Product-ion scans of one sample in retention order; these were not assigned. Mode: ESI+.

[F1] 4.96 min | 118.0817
(118.0847,100) / (100.9983,12) / (94.5631,2)

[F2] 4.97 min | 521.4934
(519.3307,24) / (519.2910,55) / (510.0018,18) /
(507.9816,15) / (507.4969,100) / (504.6872,32) /
(498.9987,15) / (498.5057,39) / (460.7756,14) /
(452.0265,20) / (435.8322,19) / (433.9408,27) /
(386.4752,19) / (371.1459,17) / (351.8345,16) /
(340.9355,17) / (336.8871,18) / (326.9073,15) /
(303.8293,18) / (287.0715,17) / (231.9708,17) /
(219.1002,18)

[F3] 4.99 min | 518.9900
(518.9822,25) / (516.4948,32) / (509.2936,28) /
(507.5054,56) / (507.4422,26) / (498.9866,29) /
(498.4894,100) / (486.5249,34) / (467.1360,24) /
(436.1989,31) / (416.9210,27) / (350.2410,29) /
(348.9554,27) / (319.3620,23) / (288.0052,29) /
(265.1736,25) / (229.8971,27) / (227.1277,24) /
(225.1086,33) / (205.9133,29) / (174.0728,38) /
(133.0870,63)

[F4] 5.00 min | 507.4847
(505.2410,29) / (498.4943,62) / (477.9853,34) /
(459.8218,35) / (456.9616,42) / (456.2058,43) /
(442.4799,35) / (432.9320,33) / (419.4400,41) /
(367.8568,31) / (341.8490,34) / (340.8879,35) /
(323.2242,34) / (297.2310,29) / (272.1739,29) /
(219.1434,33) / (213.1072,31) / (203.1404,29) /
(177.0141,38) / (166.0278,32) / (117.0977,28) /
(103.0746,100)

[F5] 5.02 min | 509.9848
(509.9832,63) / (508.0169,56) / (507.4969,79) /
(499.4939,38) / (498.4951,60) / (490.6824,35) /
(489.5938,39) / (457.3355,42) / (452.7857,36) /
(451.4924,37) / (427.0239,35) / (395.4812,41) /
(381.2423,38) / (235.1601,72) / (226.9673,40) /
(194.9463,38) / (191.1277,73) / (177.1146,42) /
(166.0847,48) / (133.0853,100) / (117.0983,51) /
(89.0585,78)

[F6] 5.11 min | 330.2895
(321.1446,15) / (313.2926,8) / (313.2183,8) /
(312.2870,34) / (303.9577,13) / (295.2819,30) /
(294.2819,100) / (292.8977,8) / (292.2590,20) /
(291.9065,12) / (291.1006,13) / (277.2608,9) /
(276.2743,11) / (265.9791,8) / (264.2776,20) /
(251.9103,14) / (233.1097,13) / (228.2283,21) /
(212.2043,8) / (200.1197,12) / (149.0892,10) /
(111.0249,8)

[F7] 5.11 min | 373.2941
(255.2509,13) / (254.2471,100)

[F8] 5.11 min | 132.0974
(132.1012,100) / (116.0677,15) / (113.9623,17) /
(86.0961,18)

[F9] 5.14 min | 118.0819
(118.0841,100) / (102.7132,4) / (100.9915,14)

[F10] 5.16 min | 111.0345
(100.0823,16) / (99.0080,83) / (88.0477,73) /
(88.0223,100) / (87.0000,64)

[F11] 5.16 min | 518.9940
(517.0256,27) / (510.5285,20) / (507.5005,100) /
(503.4005,19) / (499.4810,19) / (498.4920,90) /
(484.8806,19) / (384.8507,19) / (340.9248,30) /
(290.1622,30) / (277.0972,21) / (252.0801,19) /
(250.9108,31) / (238.9534,20) / (236.9654,27) /
(221.9310,31) / (177.1112,47) / (161.1167,26) /
(133.0828,61) / (117.0951,24) / (89.0585,45) /
(88.0484,27)

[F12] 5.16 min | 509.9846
(507.9953,93) / (507.4976,80) / (507.2798,33) /
(498.9935,42) / (498.4958,100) / (479.0543,43) /
(439.2538,38) / (378.8451,37) / (372.8615,46) /
(342.9440,43) / (327.1985,31) / (323.8212,41) /
(307.8631,64) / (291.1074,33) / (254.1534,51) /
(248.9192,33) / (194.0009,39) / (177.1190,31) /
(143.0503,32) / (136.0959,33) / (103.0712,40) /
(102.0670,35)

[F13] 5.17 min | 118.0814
(118.0837,100) / (106.5012,33)

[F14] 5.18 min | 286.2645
(273.9497,8) / (269.2659,40) / (268.3148,7) /
(268.2607,100) / (263.0807,5) / (253.0768,7) /
(251.2435,9) / (251.0610,7) / (241.2236,8) /
(240.2522,7) / (239.2542,6) / (238.2497,17) /
(236.9395,11) / (236.0855,7) / (230.9275,7) /
(212.9414,6) / (206.8852,8) / (197.1897,7) /
(157.1299,6) / (135.1131,8) / (109.1055,10) /
(97.0623,9)

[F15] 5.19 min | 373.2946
(371.1787,4) / (366.4021,11) / (355.9522,7) /
(351.8939,9) / (340.3894,12) / (338.9008,6) /
(335.2988,6) / (331.2141,8) / (313.2018,10) /
(301.8967,8) / (255.2535,23) / (254.8779,8) /
(254.2462,100) / (242.0667,14) / (229.0493,6) /
(223.1440,6) / (169.1263,7) / (147.0455,6) /
(127.0713,7) / (90.9451,7)

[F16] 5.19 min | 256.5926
(254.1020,94) / (250.8736,15) / (247.0970,26) /
(246.1009,18) / (245.9605,15) / (245.0943,100) /
(241.0294,12) / (237.0913,24) / (236.0955,23) /
(199.2165,15) / (191.0178,14) / (184.9902,12) /
(178.0580,29) / (173.0166,18) / (169.0534,39) /
(161.0061,18) / (143.1154,12) / (135.0793,41) /
(133.0379,39) / (119.0871,18) / (110.9762,30) /
(107.0827,48)

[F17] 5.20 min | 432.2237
(426.0274,7) / (418.2168,8) / (417.2148,8) /
(416.2125,27) / (415.2122,90) / (411.9398,7) /
(367.6514,16) / (359.8794,7) / (334.0445,8) /
(300.1116,9) / (298.2780,12) / (295.1272,8) /
(282.1549,8) / (281.1342,11) / (233.0701,8) /
(226.1266,9) / (175.0386,10) / (135.0780,38) /
(119.0840,100) / (113.0712,7) / (109.0623,7) /
(103.0716,11)

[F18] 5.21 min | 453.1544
(437.1880,57) / (430.5259,62) / (422.0776,57) /
(408.0169,63) / (322.8109,75) / (311.2059,55) /
(308.1369,100) / (306.8790,73) / (293.8646,57) /
(280.1233,48) / (275.0865,74) / (272.9942,51) /
(270.8700,79) / (211.1131,75) / (211.0675,50) /
(183.1128,62) / (178.1078,87) / (147.0952,75) /
(145.0089,64) / (89.0690,71) / (89.0548,78) /
(75.0446,73)

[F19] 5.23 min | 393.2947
(382.7029,26) / (364.1944,28) / (356.1230,16) /
(355.2118,13) / (336.2956,63) / (335.3042,100) /
(306.6691,41) / (291.8679,31) / (291.2546,16) /
(290.9253,14) / (290.2404,93) / (269.9675,19) /
(269.2602,19) / (268.2557,61) / (254.8746,18) /
(209.0455,25) / (201.0452,26) / (191.1228,21) /
(167.0340,28) / (139.0475,35) / (137.0596,28) /
(126.0525,18)

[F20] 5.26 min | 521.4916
(519.3650,27) / (516.4908,15) / (511.0079,14) /
(507.4934,100) / (504.5536,13) / (498.4896,30) /
(480.9853,13) / (427.4859,13) / (413.9375,15) /
(407.9680,13) / (371.2215,15) / (348.1791,14) /
(290.9775,15) / (283.1804,13) / (283.0946,16) /
(264.1267,13) / (191.1394,15) / (177.1244,16) /
(150.9665,14) / (137.0657,15) / (103.0749,15) /
(95.0081,16)

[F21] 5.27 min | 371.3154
(269.2671,19) / (268.2643,100)

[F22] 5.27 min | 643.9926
(641.3578,29) / (601.9736,27) / (467.3282,27) /
(462.7954,32) / (397.2425,34) / (373.2463,26) /
(367.2382,26) / (332.8566,27) / (315.1822,26) /
(307.1848,26) / (299.9281,31) / (240.1525,30) /
(239.1436,54) / (237.1335,29) / (201.1131,29) /
(177.1123,85) / (135.1030,32) / (133.0859,100) /
(118.1060,29) / (103.0722,72) / (89.0583,74) /
(87.0480,35)

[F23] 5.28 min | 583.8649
(581.4018,17) / (560.9722,27) / (529.8239,18) /
(483.3086,26) / (454.7986,18) / (447.2404,22) /
(435.2539,20) / (400.8071,20) / (371.2010,17) /
(355.2320,47) / (341.7070,18) / (239.1418,16) /
(205.1432,18) / (191.1257,23) / (175.1340,25) /
(169.0781,22) / (166.0883,22) / (151.0855,26) /
(133.0849,43) / (131.0594,29) / (118.0949,23) /
(117.0904,100)

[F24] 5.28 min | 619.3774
(619.3800,36) / (617.8513,34) / (614.6951,28) /
(540.0090,39) / (537.8016,30) / (352.9369,27) /
(331.9550,30) / (290.9247,31) / (289.9451,29) /
(287.9478,30) / (267.9438,42) / (249.9272,36) /
(249.1727,32) / (246.9154,30) / (225.9248,34) /
(216.1366,31) / (177.1151,75) / (133.0849,78) /
(117.0893,100) / (107.0688,48) / (103.0754,27) /
(80.0556,39)

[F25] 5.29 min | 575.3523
(517.1895,17) / (477.0036,15) / (426.3396,15) /
(402.3296,16) / (388.2690,15) / (371.2167,16) /
(347.3192,17) / (326.3206,15) / (311.1931,15) /
(297.1302,16) / (227.1265,18) / (191.1278,21) /
(177.1108,60) / (161.1182,21) / (151.0850,20) /
(147.1004,48) / (133.0870,59) / (129.0900,33) /
(118.0935,24) / (117.0897,54) / (103.0761,100) /
(87.0792,14)

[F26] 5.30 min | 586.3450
(584.3879,81) / (583.8846,43) / (583.3873,47) /
(583.3468,100) / (549.3312,44) / (483.9322,47) /
(464.8960,44) / (460.2894,43) / (450.2616,46) /
(356.1761,41) / (343.2607,44) / (323.0358,57) /
(275.1603,57) / (237.1705,49) / (221.1389,41) /
(191.1255,41) / (175.1298,41) / (155.1068,40) /
(133.0848,80) / (117.0909,88) / (89.0589,88) /
(87.0412,46)

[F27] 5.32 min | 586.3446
(583.8622,95) / (569.3306,73) / (548.7847,53) /
(468.2274,62) / (435.8862,68) / (417.2214,73) /
(377.8067,66) / (327.2049,100) / (306.1024,64) /
(286.8634,70) / (283.1884,71) / (266.1822,70) /
(253.1537,53) / (249.1667,96) / (232.1382,71) /
(197.0182,53) / (195.1315,78) / (175.1023,55) /
(161.1120,62) / (133.0993,76) / (133.0807,55) /
(103.0737,99)

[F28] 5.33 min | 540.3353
(521.2779,35) / (503.3297,32) / (498.4922,36) /
(489.7610,35) / (485.0541,39) / (447.3271,41) /
(391.8535,37) / (388.8350,58) / (360.3055,40) /
(333.1841,37) / (315.8575,34) / (289.1861,40) /
(273.8453,33) / (198.1422,38) / (177.1059,44) /
(165.1012,36) / (161.1164,60) / (147.1010,42) /
(133.0821,100) / (131.1262,31) / (117.0960,40) /
(103.0724,46)

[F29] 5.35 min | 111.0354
(100.0312,36) / (97.0295,75) / (96.0099,100) /
(88.0219,86)

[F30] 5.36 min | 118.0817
(112.9886,100)

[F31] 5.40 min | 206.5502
(204.0518,9) / (195.0454,8) / (178.9976,15) /
(170.9684,6) / (165.0554,6) / (160.9949,15) /
(152.9469,9) / (105.0317,100) / (100.9891,7)

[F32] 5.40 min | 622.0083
(620.2228,42) / (619.2297,67) / (619.0235,30) /
(602.8583,27) / (540.0092,32) / (525.8807,22) /
(476.9160,29) / (470.0532,38) / (420.6671,22) /
(393.9671,24) / (383.7957,27) / (337.1092,50) /
(329.8304,24) / (310.1801,34) / (290.9290,39) /
(270.0041,32) / (261.1864,27) / (229.9112,21) /
(207.9761,22) / (199.1209,24) / (147.0968,26) /
(133.0844,100)

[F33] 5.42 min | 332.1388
(332.1405,9) / (314.1819,12) / (312.9284,9) /
(309.8952,8) / (309.3842,9) / (303.2281,14) /
(264.9229,20) / (217.1954,9) / (212.8378,11) /
(188.0808,11) / (176.0754,19) / (152.0208,14) /
(149.0586,100) / (144.0636,9) / (139.1112,15)

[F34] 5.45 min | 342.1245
(323.2516,28) / (323.1294,29) / (319.2170,28) /
(317.9117,29) / (308.2906,30) / (307.1102,24) /
(306.0966,25) / (290.9105,38) / (288.2689,23) /
(245.0652,22) / (228.8979,27) / (225.1499,21) /
(213.0508,21) / (210.9616,25) / (192.8798,43) /
(190.9547,100) / (174.9761,23) / (172.9434,72) /
(154.9263,27) / (125.0947,25) / (123.0434,39) /
(107.1053,40)

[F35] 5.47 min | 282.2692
(269.9268,89) / (264.2719,57) / (262.2533,100) /
(239.1229,53) / (199.1637,30) / (193.1555,56) /
(87.0792,84)

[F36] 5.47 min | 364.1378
(359.1494,30) / (354.6770,38) / (349.2393,31) /
(345.1290,39) / (342.1042,31) / (341.1753,33) /
(341.1316,100) / (334.3835,44) / (321.0634,52) /
(301.8485,34) / (300.8861,30) / (290.9608,33) /
(270.9167,31) / (270.8260,39) / (227.0895,31) /
(213.2242,26) / (193.1176,21) / (190.9533,25) /
(175.1452,25) / (169.1932,6) / (147.1890,13) /
(125.0579,22)

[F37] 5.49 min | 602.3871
(599.3682,38) / (599.0236,31) / (557.7689,31) /
(526.8315,31) / (512.7194,34) / (457.8477,33) /
(452.8387,38) / (395.8401,40) / (395.2569,41) /
(385.2566,39) / (355.2181,39) / (334.1653,39) /
(221.1353,32) / (205.1562,37) / (161.1156,36) /
(147.0997,47) / (133.0867,67) / (131.1098,51) /
(131.0655,44) / (117.0908,100) / (103.0744,88) /
(101.0606,31)

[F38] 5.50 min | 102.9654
(102.9688,22) / (97.0282,53) / (91.0258,33) /
(85.0184,9) / (84.9580,100) / (79.0152,27)

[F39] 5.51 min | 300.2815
(282.8883,6) / (282.2822,100) / (280.1539,18) /
(273.9327,19) / (264.2675,29) / (262.2199,20) /
(253.9123,13) / (252.2638,31) / (207.0350,12) /
(105.0709,19) / (93.0663,15)

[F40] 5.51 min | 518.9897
(517.3689,35) / (508.0013,56) / (507.5112,66) /
(498.9917,37) / (498.4954,100) / (490.5127,39) /
(487.9783,31) / (482.1555,32) / (481.9782,44) /
(462.3204,41) / (451.4898,69) / (449.2708,31) /
(448.8094,32) / (428.8768,44) / (416.4301,47) /
(395.9666,38) / (356.1301,44) / (302.0944,31) /
(291.0849,32) / (275.1180,30) / (176.0432,46) /
(147.1064,43)

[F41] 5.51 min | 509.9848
(507.9887,30) / (507.5046,100) / (498.4998,26) /
(492.3324,27) / (490.0371,23) / (472.8033,30) /
(460.1919,27) / (446.8910,24) / (444.9912,34) /
(442.4864,33) / (378.1482,23) / (342.9107,51) /
(325.3396,28) / (300.9050,33) / (293.8986,31) /
(292.9209,33) / (291.1558,25) / (247.9327,27) /
(233.0617,29) / (133.0832,74) / (95.0088,41) /
(89.0585,46)

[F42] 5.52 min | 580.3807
(578.3637,53) / (565.4271,59) / (523.9500,64) /
(522.8846,51) / (511.2806,61) / (458.8483,80) /
(440.4583,48) / (427.0763,60) / (403.2214,80) /
(377.2361,49) / (333.8638,51) / (332.3764,59) /
(279.1767,100) / (263.1832,76) / (232.9336,59) /
(205.1203,54) / (161.1367,73) / (161.1132,57) /
(133.0981,85) / (129.0909,78) / (117.0935,58) /
(103.0745,52)

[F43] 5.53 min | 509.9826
(507.9944,37) / (507.4959,100) / (489.7286,19) /
(473.7870,19) / (468.9422,19) / (457.0146,24) /
(450.2229,29) / (448.9817,24) / (432.4766,24) /
(424.9798,19) / (406.9015,18) / (401.2557,19) /
(389.8524,26) / (281.1424,18) / (246.9302,20) /
(219.9503,18) / (195.0484,20) / (175.0925,22) /
(145.0487,25) / (117.0867,22) / (104.0789,25) /
(95.0076,39)

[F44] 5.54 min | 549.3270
(546.8834,88) / (546.3711,61) / (546.3325,48) /
(526.9931,59) / (526.5059,41) / (518.0590,33) /
(507.2569,38) / (417.1827,36) / (396.9792,33) /
(391.2423,43) / (268.1802,40) / (250.1673,40) /
(201.1254,34) / (197.1382,34) / (193.1398,36) /
(177.1143,43) / (161.1175,33) / (147.1156,48) /
(147.0974,58) / (133.0856,100) / (117.0944,40) /
(107.0847,40)

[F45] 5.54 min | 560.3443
(539.0306,38) / (534.7617,40) / (525.9512,43) /
(511.4853,41) / (502.2976,45) / (493.2606,41) /
(438.1346,66) / (418.8877,39) / (393.0206,34) /
(377.8749,57) / (350.9005,48) / (340.8694,38) /
(331.1649,33) / (249.1682,100) / (245.8718,33) /
(227.1021,47) / (203.1259,36) / (177.1141,39) /
(132.1100,33) / (123.0396,40) / (104.9934,33) /
(83.0476,32)

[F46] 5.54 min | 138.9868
(120.9830,84) / (105.9941,9) / (102.9696,57) /
(84.9612,100)

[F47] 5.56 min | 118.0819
(118.0832,100) / (118.0335,25)

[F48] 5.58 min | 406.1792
(403.8983,24) / (390.1592,29) / (389.9770,27) /
(389.2706,27) / (388.8920,29) / (388.1856,100) /
(377.1862,21) / (372.2100,17) / (370.8752,17) /
(366.1296,27) / (348.3596,27) / (341.8773,19) /
(320.2123,19) / (316.2202,22) / (292.1865,29) /
(268.2561,20) / (261.0972,28) / (231.1212,31) /
(177.9818,23) / (175.9684,17) / (139.0731,19) /
(133.1029,28)

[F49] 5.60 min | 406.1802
(404.2874,8) / (390.1866,13) / (389.8856,13) /
(389.1830,14) / (388.4499,7) / (388.2952,8) /
(388.1821,100) / (357.9136,7) / (350.8577,9) /
(314.8473,9) / (310.2044,7) / (304.0884,8) /
(294.9818,7) / (290.9827,10) / (282.0259,8) /
(273.8474,9) / (272.8844,6) / (268.2700,8) /
(256.1260,8) / (247.1541,6) / (205.9166,12) /
(177.1124,10)

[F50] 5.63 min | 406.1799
(402.2252,13) / (390.1864,15) / (389.8513,14) /
(389.1842,37) / (388.3248,15) / (388.1818,100) /
(387.9510,16) / (386.8534,14) / (366.7856,12) /
(328.2119,14) / (321.8521,14) / (303.8448,14) /
(302.8528,19) / (301.9154,14) / (300.1085,13) /
(287.9200,14) / (271.0608,14) / (270.1117,13) /
(260.0245,14) / (211.9076,14) / (195.9779,14) /
(180.0732,13)

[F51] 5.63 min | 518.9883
(518.9913,30) / (508.8186,19) / (507.9955,21) /
(507.4956,100) / (504.3619,27) / (500.4227,20) /
(499.0063,35) / (498.5138,20) / (468.3000,20) /
(454.8168,24) / (452.9415,18) / (442.3662,20) /
(438.8018,22) / (416.2905,26) / (390.1853,26) /
(383.2243,22) / (321.9358,18) / (297.9207,19) /
(247.9339,18) / (186.9888,22) / (107.0836,21) /
(89.0644,21)

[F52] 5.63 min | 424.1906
(416.2331,7) / (408.1863,7) / (407.1936,28) /
(406.2783,10) / (406.1894,100) / (405.1525,13) /
(400.7032,13) / (394.2270,8) / (390.1984,9) /
(389.1825,14) / (388.1795,22) / (351.1262,11) /
(335.3288,11) / (329.8870,10) / (323.1483,10) /
(320.2930,32) / (275.2662,6) / (273.8801,7) /
(231.9984,11) / (216.9528,8) / (155.1404,16) /
(91.0539,8)

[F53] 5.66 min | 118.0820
(118.1453,14) / (118.0865,100) / (118.0388,17)

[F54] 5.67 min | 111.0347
(111.0378,42) / (99.1054,7) / (99.0624,14) /
(99.0154,37) / (97.0266,26) / (91.0266,34) /
(88.0215,100) / (87.0035,27) / (79.0185,47)

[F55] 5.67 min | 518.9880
(517.3893,39) / (507.9996,36) / (507.4975,100) /
(498.4897,39) / (494.8866,28) / (471.3155,26) /
(464.3131,25) / (459.8573,22) / (457.3249,24) /
(425.8393,32) / (424.4691,33) / (393.1706,25) /
(387.1292,30) / (375.2038,22) / (352.7844,22) /
(321.8592,30) / (279.2367,24) / (247.9615,22) /
(234.1023,21) / (184.0698,34) / (177.1120,37) /
(131.1063,24)

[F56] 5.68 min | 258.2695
(256.2972,12) / (256.2526,77) / (240.2580,51) /
(239.9352,36) / (221.9250,91) / (213.0082,49) /
(167.0865,100) / (166.0691,85)

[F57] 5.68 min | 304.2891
(226.2241,5) / (212.2362,100) / (107.0845,20) /
(91.0813,30) / (91.0567,36)

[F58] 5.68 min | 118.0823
(118.0832,100) / (118.0352,11) / (117.0982,11)

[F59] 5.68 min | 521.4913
(519.2828,58) / (519.2539,70) / (516.5066,86) /
(507.9807,66) / (507.4940,100) / (500.9962,75) /
(498.4871,79) / (487.9601,85) / (451.4960,72) /
(434.3553,64) / (381.8269,74) / (381.2012,58) /
(368.9658,75) / (349.9044,56) / (343.9241,60) /
(336.3362,57) / (291.2355,68) / (250.9122,93) /
(184.0697,62) / (177.1098,63) / (104.1040,66) /
(83.0484,60)

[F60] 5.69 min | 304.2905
(302.2274,11) / (285.2793,27) / (285.1425,21) /
(261.1196,14) / (238.0679,7) / (213.2405,12) /
(212.2366,100) / (91.0521,24)

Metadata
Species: Homo sapiens
Mass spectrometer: maXis
Extract: ethanol-water 1:1
Clinical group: healthy
Material: facial skin swab
Method: C18 reverse phase, ESI positive, maXis
Title: Shiseido skin samples
Repository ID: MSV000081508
